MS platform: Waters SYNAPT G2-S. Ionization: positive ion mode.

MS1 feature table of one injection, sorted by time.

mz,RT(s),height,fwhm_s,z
911.246,1246,4.9e2,13,-
332.959,1246,4.4e2,40,-
1131.308,1246,7.7e2,11,-
710.197,1246,6.1e2,12,-
285.328,1247,8.1e2,8,-
503.102,1247,6.8e2,11,-
515.226,1247,6.7e2,6,-
538.150,1247,6.5e2,5,-
183.192,1252,4.8e2,8,-
333.058,1252,4.4e2,10,-
766.253,1253,4.6e2,10,-
570.597,1255,4.9e2,6,-
516.231,1255,5.9e2,4,-
710.191,1255,5.1e2,10,-
97.991,1256,5.2e2,19,-
356.066,1256,4.7e2,18,-
76.927,1257,6.6e2,9,-
874.257,1257,4.6e2,18,-
614.175,1258,5.1e2,7,-
763.214,1258,4.7e2,6,-
376.351,1259,4.9e2,22,-
503.099,1259,7.9e2,4,-
1058.293,1259,4.9e2,7,-
202.178,1260,5.8e2,11,-
1058.263,1260,5.1e2,10,-
515.231,1260,5.0e2,11,-
332.933,1260,4.7e2,12,-
711.198,1260,4.4e2,9,-
158.010,1263,7.9e2,11,-
182.079,1267,6.8e2,30,-
874.248,1267,4.9e2,9,-
763.207,1267,5.3e2,41,1
1059.281,1270,5.0e2,10,-
215.253,1272,6.1e2,8,-
111.091,1272,4.6e2,16,-
910.250,1272,8.6e2,6,-
985.246,1272,4.8e2,5,-
114.892,1273,9.1e2,85,-
1132.279,1273,4.7e2,8,-
364.315,1277,4.7e2,25,-
